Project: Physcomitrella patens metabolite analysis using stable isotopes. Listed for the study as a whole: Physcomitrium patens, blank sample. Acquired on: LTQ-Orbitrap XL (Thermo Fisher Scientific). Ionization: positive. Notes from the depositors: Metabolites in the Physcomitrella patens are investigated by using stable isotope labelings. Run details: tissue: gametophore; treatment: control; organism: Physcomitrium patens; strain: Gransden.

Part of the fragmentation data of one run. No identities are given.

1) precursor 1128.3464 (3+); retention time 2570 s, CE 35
797.0176, int 100
825.5546, int 76
1733.4957, int 62
988.1935, int 49
1080.1704, int 48
1023.8341, int 35
1115.7905, int 34
1408.3612, int 33
1521.4426, int 33
1790.7166, int 32
753.5190, int 30
1337.5486, int 29
1634.5308, int 28
875.0288, int 26
1224.2738, int 23
1172.3535, int 20
931.5557, int 20
816.5597, int 16

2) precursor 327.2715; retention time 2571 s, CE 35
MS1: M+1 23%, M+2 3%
309.2162, int 100
249.1429, int 11
213.0403, int 7
227.0470, int 5
128.9993, int 4
291.2324, int 3
143.1081, int 3
281.0768, int 3
199.2076, int 2
141.0371, int 2
155.0978, int 2
169.0460, int 2

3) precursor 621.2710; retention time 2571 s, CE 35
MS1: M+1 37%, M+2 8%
561.2641, int 100
562.3209, int 81
593.3033, int 27
594.3473, int 25
589.2345, int 8
590.2896, int 8
534.3411, int 5
533.2706, int 5
563.3079, int 4
487.2335, int 2

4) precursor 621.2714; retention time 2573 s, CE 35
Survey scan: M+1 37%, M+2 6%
561.2761, int 100
562.3074, int 36
593.2464, int 27
594.3576, int 12
589.3714, int 8
533.3084, int 7
590.3525, int 4
534.3118, int 3
487.3086, int 3
529.2972, int 2

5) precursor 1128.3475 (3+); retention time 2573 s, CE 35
797.0712, int 100
825.6417, int 48
988.1942, int 36
1080.3087, int 36
1023.6039, int 33
753.6057, int 30
1634.5731, int 29
1224.2576, int 25
931.5382, int 24
1790.6237, int 23
1521.4766, int 23
1733.7175, int 21
875.2522, int 20
1408.3834, int 19
1877.7206, int 17
1172.5455, int 15
816.5255, int 15
1635.4596, int 13

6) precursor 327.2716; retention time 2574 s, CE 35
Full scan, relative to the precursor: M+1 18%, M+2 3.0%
309.1703, int 100
249.2677, int 9
213.0908, int 6
227.1523, int 5
129.0561, int 4
281.0066, int 4
169.1162, int 3
155.1004, int 2
241.0625, int 2
143.1540, int 2

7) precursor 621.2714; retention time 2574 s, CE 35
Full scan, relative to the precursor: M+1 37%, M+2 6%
561.3081, int 100
562.3324, int 70
593.2762, int 25
594.3105, int 19
589.3019, int 10
590.2458, int 7
533.2972, int 5
534.3218, int 4
529.2121, int 3

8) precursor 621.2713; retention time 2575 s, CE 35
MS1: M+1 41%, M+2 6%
561.3014, int 100
562.3505, int 37
593.3132, int 25
594.3479, int 10
589.3373, int 8
533.3495, int 6
590.2786, int 4
529.2604, int 2
534.4449, int 2

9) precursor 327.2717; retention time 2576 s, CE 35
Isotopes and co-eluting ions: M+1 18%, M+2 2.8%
309.1726, int 100
213.0682, int 6
291.3146, int 4
143.0035, int 3
155.1584, int 3
227.0737, int 3
281.2511, int 3
129.1378, int 3

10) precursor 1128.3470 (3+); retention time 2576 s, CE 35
797.2195, int 100
825.5201, int 68
875.1949, int 54
1634.5697, int 50
753.5278, int 48
988.0693, int 44
1733.9934, int 42
931.7367, int 42
1023.5984, int 40
1408.4789, int 39
1080.3442, int 38
1790.3495, int 36
1521.3883, int 28
1337.1235, int 23
1115.6047, int 18
1877.7561, int 18
1224.3757, int 16
1635.6471, int 15

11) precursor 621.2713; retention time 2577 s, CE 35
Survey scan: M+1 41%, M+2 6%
561.3066, int 100
562.3356, int 72
593.3046, int 27
594.3787, int 18
589.2776, int 9
590.2593, int 7
533.2826, int 5
534.4449, int 4
563.4714, int 2
487.2762, int 2
529.1534, int 2

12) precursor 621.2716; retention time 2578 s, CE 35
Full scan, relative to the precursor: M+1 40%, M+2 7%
561.2870, int 100
562.3207, int 36
593.2343, int 27
594.2796, int 10
533.2739, int 7
589.3788, int 7
590.2471, int 3
534.3409, int 3
529.1511, int 2
